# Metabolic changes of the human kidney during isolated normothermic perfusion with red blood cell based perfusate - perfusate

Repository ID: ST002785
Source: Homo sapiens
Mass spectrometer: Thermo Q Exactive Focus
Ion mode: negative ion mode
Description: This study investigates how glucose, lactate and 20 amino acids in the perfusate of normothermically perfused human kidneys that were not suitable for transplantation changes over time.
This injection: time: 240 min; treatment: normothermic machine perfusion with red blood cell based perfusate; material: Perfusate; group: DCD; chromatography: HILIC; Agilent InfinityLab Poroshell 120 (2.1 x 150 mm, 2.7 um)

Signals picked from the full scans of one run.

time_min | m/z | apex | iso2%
17.01 | 183.004 | 2.8e4 | -
17.02 | 78.958 | 1.4e5 | -
17.04 | 119.000 | 5.3e4 | -
17.04 | 174.895 | 1.5e5 | -
17.04 | 175.016 | 8.2e4 | -
17.05 | 140.986 | 9.0e4 | -
17.07 | 185.118 | 3.1e4 | -
17.07 | 76.970 | 5.8e4 | -
17.08 | 105.019 | 1.3e5 | -
17.08 | 78.959 | 1.2e5 | -
17.10 | 78.958 | 1.3e5 | -
17.10 | 125.900 | 3.3e4 | -
17.10 | 78.958 | 1.5e5 | -
17.11 | 175.019 | 1.4e5 | -
17.11 | 76.970 | 7.1e4 | -
17.11 | 119.070 | 5.5e4 | -
17.11 | 174.893 | 1.0e5 | -
17.11 | 118.999 | 4.3e4 | -
17.13 | 79.956 | 2.8e4 | -
17.14 | 125.900 | 3.9e4 | -
17.16 | 76.970 | 5.8e4 | -
17.19 | 119.000 | 5.2e4 | -
17.21 | 78.958 | 1.5e5 | -
17.21 | 125.900 | 3.5e4 | -
17.22 | 140.986 | 8.6e4 | -
17.24 | 115.007 | 1.9e5 | -
17.24 | 78.958 | 1.5e5 | -
17.25 | 78.958 | 1.0e5 | -
17.25 | 316.044 | 2.8e4 | -
17.27 | 175.019 | 1.4e5 | -
17.27 | 119.070 | 5.6e4 | -
17.30 | 174.893 | 1.2e5 | -
17.30 | 118.999 | 4.4e4 | -
17.31 | 111.009 | 6.7e4 | -
17.32 | 175.020 | 1.2e5 | -
17.32 | 119.070 | 5.2e4 | -
17.32 | 131.071 | 4.9e4 | -
17.33 | 156.012 | 6.0e4 | -
17.33 | 119.000 | 5.6e4 | -
17.33 | 174.894 | 1.4e5 | -
17.33 | 374.865 | 4.0e4 | -
17.34 | 76.970 | 6.3e4 | -
17.34 | 125.900 | 3.3e4 | -
17.40 | 78.958 | 1.5e5 | -
17.40 | 130.060 | 2.9e4 | -
17.43 | 125.900 | 3.3e4 | -
17.44 | 78.958 | 1.4e5 | -
17.45 | 175.018 | 1.4e5 | -
17.45 | 130.060 | 2.9e4 | -
17.52 | 175.019 | 1.3e5 | -
17.53 | 78.958 | 1.5e5 | -
17.53 | 76.970 | 6.2e4 | -
17.54 | 175.015 | 6.1e4 | -
17.54 | 174.895 | 1.4e5 | -
17.55 | 119.000 | 5.2e4 | -
17.57 | 175.017 | 1.3e5 | -
17.59 | 130.060 | 3.0e4 | -
17.59 | 78.958 | 1.4e5 | -
17.59 | 116.035 | 2.8e4 | -
17.61 | 175.019 | 1.3e5 | -
17.61 | 76.970 | 6.5e4 | -
17.61 | 119.070 | 5.0e4 | -
17.62 | 90.028 | 4.6e4 | -
17.62 | 228.009 | 2.9e4 | -
17.63 | 88.988 | 1.3e5 | -
17.66 | 174.894 | 1.4e5 | -
17.66 | 119.000 | 5.4e4 | -
17.68 | 125.900 | 3.7e4 | -
17.69 | 78.958 | 1.5e5 | -
17.72 | 143.071 | 8.4e4 | -
17.75 | 125.900 | 3.1e4 | -
17.76 | 78.958 | 1.3e5 | -
17.79 | 76.970 | 5.6e4 | -
17.82 | 125.900 | 3.0e4 | -
17.85 | 119.000 | 5.1e4 | -
17.86 | 130.060 | 3.1e4 | -
17.87 | 174.908 | 2.8e4 | -
17.87 | 78.959 | 1.2e5 | -
17.88 | 174.894 | 1.4e5 | -
17.89 | 125.900 | 3.2e4 | -
17.90 | 78.958 | 1.3e5 | -
17.91 | 76.970 | 6.6e4 | -
17.92 | 175.020 | 9.8e4 | -
17.92 | 119.001 | 5.2e4 | -
17.92 | 384.903 | 3.0e4 | -
17.92 | 78.959 | 1.2e5 | -
17.93 | 174.899 | 4.6e4 | -
17.93 | 175.018 | 1.3e5 | -
17.95 | 174.907 | 2.9e4 | -
17.98 | 174.899 | 4.1e4 | -
17.98 | 159.077 | 3.2e4 | -
17.99 | 120.035 | 1.5e5 | -
17.99 | 78.958 | 1.2e5 | -
18.01 | 79.956 | 3.0e4 | -
18.01 | 119.000 | 5.3e4 | -
18.02 | 76.970 | 6.9e4 | -
18.02 | 175.015 | 6.0e4 | -
18.04 | 174.893 | 1.2e5 | -
18.04 | 159.102 | 5.9e4 | -
18.06 | 92.034 | 2.6e5 | -
